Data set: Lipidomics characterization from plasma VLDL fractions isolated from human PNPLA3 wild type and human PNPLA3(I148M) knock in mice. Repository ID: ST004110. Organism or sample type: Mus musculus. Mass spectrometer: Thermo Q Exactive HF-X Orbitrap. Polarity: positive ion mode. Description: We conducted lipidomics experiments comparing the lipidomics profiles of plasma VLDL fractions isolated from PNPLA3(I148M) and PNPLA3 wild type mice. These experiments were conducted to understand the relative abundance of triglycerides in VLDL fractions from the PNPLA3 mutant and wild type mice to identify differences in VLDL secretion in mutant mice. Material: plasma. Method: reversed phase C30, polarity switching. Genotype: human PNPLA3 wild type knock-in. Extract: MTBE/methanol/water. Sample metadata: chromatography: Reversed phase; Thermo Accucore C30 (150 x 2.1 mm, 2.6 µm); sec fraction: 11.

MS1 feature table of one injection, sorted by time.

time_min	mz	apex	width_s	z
4.87	524.371	4.3e5	12	1
5.00	325.271	2.9e5	10	1
5.59	430.364	2.3e5	163	1
5.59	431.385	2.2e5	24	1
5.59	208.170	1.2e5	27	-
5.72	717.614	1.2e5	55	-
5.83	608.474	1.6e5	7	1
5.92	564.448	1.7e5	6	-
6.01	371.101	1.2e5	16	-
6.02	520.421	2.0e5	7	-
6.06	317.305	1.7e5	8	-
6.06	334.331	1.3e5	8	-
6.08	633.151	1.2e5	12	1
6.11	476.395	1.5e5	7	-
6.50	470.351	1.0e5	19	-
6.52	528.438	1.1e5	72	-
6.54	323.183	1.1e5	131	-
6.58	298.310	1.2e5	11	-
6.60	834.616	1.4e5	102	1
6.60	415.303	1.3e5	12	-
6.61	688.521	3.9e5	262	-
6.61	732.547	3.1e5	42	-
6.61	760.579	2.5e5	199	-
6.61	513.420	2.4e5	71	-
6.61	673.530	2.2e5	76	-
6.61	398.363	1.2e5	56	-
6.61	524.418	1.1e5	20	-
6.63	318.300	1.4e5	53	-
6.67	425.367	1.6e5	81	-
6.67	733.551	1.2e5	58	-
6.67	385.351	1.0e5	30	-
6.70	364.305	1.2e5	89	-
6.70	370.332	1.0e5	185	-
6.73	474.391	3.3e5	140	-
6.73	572.464	1.3e5	52	-
6.75	392.374	1.4e5	6	-
6.76	645.498	2.3e5	36	-
6.76	409.372	1.7e5	19	-
6.78	435.322	1.5e5	11	-
6.78	820.600	1.1e5	27	-
6.79	479.348	2.5e5	10	1
6.79	406.353	1.3e5	23	-
6.79	327.178	1.1e5	135	-
6.80	803.544	2.2e5	6	1
6.80	470.351	1.1e5	20	-
6.82	436.342	3.1e5	9	-
6.82	529.326	1.5e5	12	-
6.82	339.373	1.4e5	164	-
6.82	450.358	1.2e5	8	-
6.83	429.240	2.5e5	11	-
6.83	689.525	1.7e5	43	-
6.83	464.337	1.0e5	4	-
6.85	746.563	4.5e5	235	-
6.85	384.347	3.6e5	117	-
6.85	542.427	1.2e5	154	-
6.86	790.590	2.8e5	55	-
6.86	776.574	1.9e5	56	-
6.88	408.332	1.5e5	51	-
6.88	310.310	1.3e5	27	-
6.92	459.380	1.3e5	5	-
6.94	716.552	3.5e5	198	-
6.94	747.566	1.9e5	49	-
6.94	381.340	1.2e5	91	-
6.95	601.472	2.2e5	55	-
6.95	791.593	1.4e5	60	-
6.95	804.605	1.4e5	59	-
6.95	308.279	1.1e5	42	-
6.97	557.446	2.1e5	254	-
6.97	420.368	1.9e5	93	-
6.97	448.338	1.3e5	59	-
6.97	378.358	1.2e5	67	-
6.98	354.337	2.4e5	139	-
7.01	319.284	1.7e5	75	-
7.01	421.352	1.1e5	88	-
7.03	312.326	1.2e5	8	-
7.03	265.202	1.1e5	103	-
7.04	541.451	2.9e5	196	-
7.04	487.361	1.2e5	69	-
7.05	210.160	1.3e5	85	-
7.05	204.134	1.2e5	11	-
7.07	717.556	1.5e5	68	-
7.07	740.701	1.1e5	46	-
7.08	527.435	4.5e5	231	-
7.08	659.514	3.4e5	235	-
7.10	585.477	2.5e5	201	-
7.10	759.673	1.8e5	47	-
7.10	496.385	1.3e5	82	-
7.11	761.583	1.1e5	68	-
7.13	665.597	3.5e5	44	-
7.14	717.613	1.9e5	104	-
7.14	762.694	1.3e5	18	-
7.14	440.385	1.0e5	19	-
7.17	213.171	1.1e5	23	-
7.17	270.156	1.0e5	85	-
7.19	760.666	2.6e5	48	-
7.19	452.358	1.3e5	82	-
7.20	392.374	1.4e5	7	-
7.22	726.692	1.3e5	30	-
7.22	475.394	1.0e5	39	-
7.23	739.705	1.2e5	27	-
